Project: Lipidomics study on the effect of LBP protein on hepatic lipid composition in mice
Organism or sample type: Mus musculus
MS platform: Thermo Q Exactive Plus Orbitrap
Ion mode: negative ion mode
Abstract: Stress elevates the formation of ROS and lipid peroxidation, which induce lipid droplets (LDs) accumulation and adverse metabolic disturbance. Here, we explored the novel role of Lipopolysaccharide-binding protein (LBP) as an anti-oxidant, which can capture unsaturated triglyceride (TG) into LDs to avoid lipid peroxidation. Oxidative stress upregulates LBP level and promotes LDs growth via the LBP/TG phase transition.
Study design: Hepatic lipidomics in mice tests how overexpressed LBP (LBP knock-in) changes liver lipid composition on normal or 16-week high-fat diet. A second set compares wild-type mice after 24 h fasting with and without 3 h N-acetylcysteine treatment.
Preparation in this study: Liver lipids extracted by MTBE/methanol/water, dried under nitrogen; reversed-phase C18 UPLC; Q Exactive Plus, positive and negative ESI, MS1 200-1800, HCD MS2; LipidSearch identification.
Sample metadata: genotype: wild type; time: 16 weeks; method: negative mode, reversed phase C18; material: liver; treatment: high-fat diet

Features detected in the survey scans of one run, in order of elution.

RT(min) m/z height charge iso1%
3.24 453.300 1.1e5 - -
3.24 427.284 6.0e4 - -
3.28 449.160 9.0e4 - -
3.28 489.188 8.8e4 - -
3.28 627.348 6.1e4 - -
3.28 490.163 5.6e4 - -
3.28 281.174 4.9e4 - -
3.28 365.971 4.3e4 - -
3.28 539.170 3.9e4 - -
3.30 371.218 1.2e5 - -
3.30 515.187 8.4e4 - -
3.30 253.215 5.8e4 - -
3.30 439.131 5.8e4 - -
3.30 351.252 5.6e4 - -
3.30 214.992 4.2e4 - -
3.33 692.447 7.6e4 1 56
3.33 215.064 4.8e4 - -
3.33 565.169 4.6e4 - -
3.35 605.366 4.8e4 1 60
3.37 247.808 1.6e5 - -
3.37 213.013 4.8e4 - -
3.37 434.869 4.1e4 - -
3.39 342.245 7.6e4 - -
3.42 328.056 4.4e4 - -
3.44 582.815 3.9e4 - -
3.46 455.247 4.2e4 - -
3.51 582.375 1.4e5 1 37
3.51 554.379 4.5e4 - -
3.53 465.188 8.9e4 - -
3.53 360.972 4.3e4 - -
3.53 541.169 4.1e4 - -
3.55 464.312 2.8e5 1 26
3.55 515.169 6.3e4 - -
3.55 890.535 5.9e4 1 54
3.55 347.218 5.1e4 - -
3.55 215.067 4.6e4 - -
3.55 446.844 4.1e4 - -
3.55 628.804 4.0e4 - -
3.58 455.314 5.3e4 - -
3.58 466.163 4.9e4 - -
3.58 463.286 4.3e4 - -
3.58 532.299 3.8e4 - -
3.60 491.187 6.9e4 - -
3.64 313.273 9.6e4 - -
3.67 609.347 4.4e4 - -
3.69 494.322 1.4e5 1 26
3.73 469.018 7.1e4 - -
3.73 404.102 6.7e4 - -
3.73 429.874 4.4e4 - -
3.73 514.281 4.1e4 - -
3.76 466.327 7.4e4 - -
3.80 722.458 1.2e5 1 38
3.82 706.816 4.0e4 - -
3.85 543.427 5.8e4 - -
3.87 329.246 8.5e4 - -
3.87 570.446 4.9e4 - -
3.89 635.362 1.1e5 - -
3.89 553.455 8.8e4 - -
3.89 669.277 7.2e4 - -
3.99 931.515 6.2e4 1 44
4.01 288.934 1.6e5 - -
4.01 304.001 4.0e4 - -
4.05 498.846 6.9e4 - -
4.05 582.816 4.0e4 - -
4.08 215.024 4.5e4 - -
4.12 731.233 7.5e4 - -
4.12 443.828 4.1e4 - -
4.12 458.877 4.1e4 - -
4.14 601.276 2.7e5 1 30
4.14 595.259 1.0e5 1 46
4.14 468.300 9.2e4 - -
4.14 645.365 8.1e4 - -
4.14 523.260 7.5e4 - -
4.14 577.315 5.3e4 - -
4.14 799.220 5.2e4 - -
4.17 550.279 2.1e5 1 40
4.17 669.263 1.2e5 1 44
4.17 549.262 4.5e4 - -
4.19 663.246 8.5e4 1 44
4.19 737.250 5.9e4 - -
4.19 679.218 4.2e4 - -
4.21 215.067 4.4e4 - -
4.23 236.013 8.0e4 - -
4.23 341.267 4.5e4 - -
4.25 596.390 1.7e5 1 37
4.25 420.904 4.2e4 - -
4.28 495.843 4.0e4 - -
4.30 430.859 5.3e4 - -
4.30 933.529 4.9e4 - -
4.32 249.806 7.2e4 - -
4.34 214.951 5.1e4 - -
4.34 497.861 3.9e4 - -
4.39 638.830 5.9e4 - -
4.41 353.267 5.0e4 - -
4.46 214.992 5.3e4 - -
4.48 384.872 9.2e4 - -
4.53 508.337 1.3e5 1 30
4.53 415.189 4.1e4 - -
4.55 586.816 7.2e4 - -
4.55 654.803 5.7e4 - -
4.57 491.170 1.0e5 - -
4.57 402.882 1.0e5 - -
4.57 384.158 5.9e4 - -
4.57 267.142 4.0e4 - -
4.59 467.187 9.4e4 - -
4.59 442.164 6.5e4 - -
4.59 510.151 6.4e4 - -
4.59 518.829 5.0e4 - -
4.59 294.177 4.7e4 - -
4.59 323.219 4.6e4 - -
4.59 406.878 4.4e4 - -
4.59 253.143 4.2e4 - -
4.59 514.831 3.9e4 - -
4.62 441.187 1.1e5 1 25
4.62 467.317 8.4e4 - -
4.62 517.168 5.8e4 - -
4.62 464.875 3.8e4 - -
4.64 576.861 1.9e5 - -
4.64 570.843 7.3e4 - -
4.64 285.907 5.8e4 - -
4.64 676.795 3.8e4 - -
4.66 248.898 1.5e5 - -
4.66 612.831 4.9e4 - -
4.66 722.790 4.4e4 - -
4.66 215.024 4.2e4 - -
4.66 696.790 4.1e4 - -
4.69 712.834 6.1e4 - -
4.71 479.317 4.8e4 - -
4.71 706.817 4.4e4 - -
4.73 502.856 6.1e4 - -
4.73 650.801 4.9e4 - -
4.75 508.873 2.7e5 1 13
4.75 372.899 2.6e5 - -
4.75 316.885 1.1e5 - -
4.75 566.834 8.1e4 - -
4.75 356.920 7.4e4 - -
4.75 452.860 7.3e4 - -
4.75 492.895 7.0e4 - -
4.75 686.834 5.9e4 - -
4.75 520.847 5.3e4 - -
4.75 433.869 4.9e4 - -
4.77 293.174 2.1e5 - -
4.77 524.846 2.1e5 - -
4.77 517.185 1.2e5 1 24
4.77 349.234 8.8e4 - -
4.77 550.861 7.9e4 - -
4.77 604.154 7.0e4 - -
4.77 365.882 6.5e4 - -
4.77 588.834 5.9e4 - -
4.77 232.930 4.8e4 - -
4.77 392.893 4.2e4 - -
4.77 844.941 4.0e4 - -
4.80 456.859 2.6e5 1 13
4.80 462.876 2.3e5 - -
4.80 467.203 1.3e5 1 31
4.80 644.847 1.2e5 - -
4.80 493.202 1.2e5 - -
4.80 536.166 1.0e5 - -
4.80 371.898 9.2e4 - -
4.80 482.873 8.8e4 - -
4.80 634.821 8.4e4 - -
4.80 424.909 8.4e4 - -
4.80 441.204 6.5e4 - -
4.80 404.879 5.9e4 - -
4.80 427.176 5.9e4 - -
4.80 396.889 5.6e4 - -
4.80 779.433 5.5e4 - -
4.80 400.845 5.4e4 - -
4.80 310.855 5.3e4 - -
4.80 410.174 5.1e4 - -
4.80 464.852 5.0e4 - -
4.80 666.776 4.9e4 - -
4.80 582.816 4.6e4 - -
4.80 225.895 4.4e4 - -
4.80 560.883 4.4e4 - -
4.80 293.210 4.2e4 - -
4.80 882.544 4.2e4 - -
4.80 427.856 4.2e4 - -
4.80 296.229 4.1e4 - -
4.80 417.222 4.0e4 - -
4.80 718.788 3.9e4 - -
4.82 320.884 3.7e5 1 8
4.82 388.871 2.4e5 - -
4.82 582.877 2.2e5 - -
4.82 530.863 2.1e5 - -
4.82 592.833 1.3e5 - -
4.82 468.179 1.2e5 1 26
4.82 660.820 8.6e4 - -
4.82 543.184 7.8e4 1 31
4.82 618.848 7.5e4 - -
4.82 439.885 7.3e4 - -
4.82 390.869 6.2e4 - -
4.82 327.252 4.7e4 - -
4.84 266.149 8.7e4 - -
4.84 414.887 5.9e4 - -
4.84 344.133 5.0e4 - -
4.84 446.844 4.6e4 - -
4.84 501.856 4.3e4 - -
4.84 450.842 4.3e4 - -
4.84 656.820 3.9e4 - -
